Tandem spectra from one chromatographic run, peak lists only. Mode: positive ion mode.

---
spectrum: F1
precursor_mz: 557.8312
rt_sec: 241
msms:
- [89.0618, 58]
- [133.0856, 100]
- [135.1005, 21]
- [144.0771, 49]
- [166.0919, 53]
- [177.1131, 68]
- [305.1586, 20]
- [556.2750, 59]

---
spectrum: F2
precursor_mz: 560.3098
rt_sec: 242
msms:
- [80.0553, 9]
- [89.0604, 25]
- [102.0703, 12]
- [124.0817, 7]
- [133.0855, 34]
- [144.0748, 6]
- [146.0943, 10]
- [177.1119, 13]
- [557.3054, 5]
- [560.3080, 100]

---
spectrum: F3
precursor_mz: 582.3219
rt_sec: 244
msms:
- [89.0604, 4]
- [124.0775, 5]
- [133.0870, 15]
- [144.0780, 7]
- [177.1125, 8]
- [558.0078, 3]
- [579.3085, 13]
- [579.8167, 8]
- [580.3161, 4]
- [582.3237, 100]

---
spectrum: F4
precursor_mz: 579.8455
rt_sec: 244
msms:
- [89.0592, 66]
- [102.0691, 21]
- [124.0814, 32]
- [133.0861, 100]
- [146.0929, 15]
- [166.0912, 19]
- [173.0809, 15]
- [177.1100, 21]

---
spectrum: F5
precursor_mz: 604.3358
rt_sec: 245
msms:
- [89.0598, 3]
- [133.0850, 3]
- [144.0768, 2]
- [166.0894, 2]
- [177.1111, 2]
- [188.1046, 2]
- [601.3308, 5]
- [601.8264, 7]
- [602.3259, 3]
- [604.3347, 100]

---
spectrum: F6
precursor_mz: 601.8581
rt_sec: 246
msms:
- [89.0601, 88]
- [133.0860, 58]
- [144.0753, 47]
- [155.0974, 35]
- [166.0905, 44]
- [177.1123, 100]
- [188.1035, 42]

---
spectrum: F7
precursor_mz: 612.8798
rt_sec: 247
msms:
- [87.0486, 4]
- [89.0611, 14]
- [124.0813, 5]
- [133.0869, 28]
- [144.0764, 12]
- [177.1126, 21]
- [582.8150, 5]
- [611.3243, 100]

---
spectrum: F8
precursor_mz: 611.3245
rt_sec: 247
msms:
- [89.0591, 12]
- [133.0847, 26]
- [146.0943, 5]
- [177.1103, 8]
- [611.3232, 100]

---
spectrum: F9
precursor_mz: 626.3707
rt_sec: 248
msms:
- [124.0808, 4]
- [133.0855, 8]
- [177.1114, 4]
- [394.9740, 4]
- [478.9897, 4]
- [541.0081, 13]
- [542.0100, 4]
- [559.0195, 5]
- [622.0288, 6]
- [623.0321, 100]
- [624.0339, 26]

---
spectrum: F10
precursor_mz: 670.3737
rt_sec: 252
msms:
- [89.0578, 16]
- [124.0806, 8]
- [133.0860, 31]
- [177.1131, 13]
- [602.0345, 5]
- [622.0285, 6]
- [667.3650, 6]
- [670.3741, 100]

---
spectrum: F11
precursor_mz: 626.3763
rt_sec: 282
msms:
- [133.0854, 4]
- [478.9875, 5]
- [541.0120, 10]
- [542.0123, 3]
- [559.0143, 3]
- [622.0299, 4]
- [623.0315, 100]
- [624.0349, 27]

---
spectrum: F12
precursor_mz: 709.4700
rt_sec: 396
msms:
- [345.1976, 1]
- [707.4886, 1]
- [709.4701, 100]

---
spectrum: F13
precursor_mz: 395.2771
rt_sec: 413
msms:
- [293.1793, 4]
- [311.1886, 5]
- [327.1860, 12]
- [379.3142, 14]
- [395.2774, 100]

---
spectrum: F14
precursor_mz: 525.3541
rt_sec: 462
msms:
- [355.1996, 5]
- [522.5984, 6]
- [525.3507, 100]

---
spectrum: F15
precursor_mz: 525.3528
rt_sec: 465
msms:
- [447.2950, 4]
- [522.5979, 12]
- [525.3514, 100]

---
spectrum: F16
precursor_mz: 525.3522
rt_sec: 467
msms:
- [389.2502, 5]
- [522.3366, 10]
- [522.6064, 7]
- [523.5924, 6]
- [525.3505, 100]

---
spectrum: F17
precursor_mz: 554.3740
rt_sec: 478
msms:
- [117.0904, 4]
- [505.3346, 2]
- [551.6342, 2]
- [554.3735, 100]

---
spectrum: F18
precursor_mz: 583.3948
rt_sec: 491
msms:
- [558.0189, 3]
- [583.3963, 100]

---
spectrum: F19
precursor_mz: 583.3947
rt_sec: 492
msms:
- [117.0901, 3]
- [447.2962, 3]
- [583.3950, 100]

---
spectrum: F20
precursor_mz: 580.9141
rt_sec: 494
msms:
- [233.1780, 65]
- [389.2460, 86]
- [447.2967, 93]
- [505.3295, 100]

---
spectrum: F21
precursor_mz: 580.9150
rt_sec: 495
msms:
- [389.2567, 91]
- [447.2948, 100]

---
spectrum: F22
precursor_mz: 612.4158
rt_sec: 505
msms:
- [80.9469, 2]
- [447.2950, 2]
- [609.3464, 2]
- [612.4141, 100]

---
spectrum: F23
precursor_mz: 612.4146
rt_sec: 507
msms:
- [175.1344, 1]
- [447.2895, 2]
- [505.3441, 2]
- [609.3473, 2]
- [609.4098, 2]
- [612.4151, 100]

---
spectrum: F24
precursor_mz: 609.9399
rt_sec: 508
msms:
- [117.0888, 93]
- [505.3313, 100]

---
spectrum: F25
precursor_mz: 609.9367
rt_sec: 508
msms:
- [313.1988, 52]
- [389.2495, 55]
- [447.2938, 61]
- [505.3369, 100]

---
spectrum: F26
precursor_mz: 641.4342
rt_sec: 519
msms:
- [331.2163, 2]
- [505.3396, 2]
- [639.3812, 2]
- [641.4360, 100]

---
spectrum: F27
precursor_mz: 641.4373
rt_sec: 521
msms:
- [283.2694, 2]
- [505.3389, 1]
- [563.3828, 2]
- [641.4361, 100]

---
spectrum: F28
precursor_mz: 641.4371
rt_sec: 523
msms:
- [283.2649, 4]
- [447.3011, 5]
- [505.3336, 4]
- [641.4357, 100]

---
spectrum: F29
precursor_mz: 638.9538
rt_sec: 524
msms:
- [283.2668, 100]

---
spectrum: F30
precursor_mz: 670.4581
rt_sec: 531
msms:
- [311.2976, 3]
- [668.6227, 3]
- [670.4563, 100]

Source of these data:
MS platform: impact
Study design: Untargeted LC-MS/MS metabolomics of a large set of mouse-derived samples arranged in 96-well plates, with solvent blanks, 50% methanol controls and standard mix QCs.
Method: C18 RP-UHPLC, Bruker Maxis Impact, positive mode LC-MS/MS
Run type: blank
Keywords: GNPS, Metabolomics, mus musculus
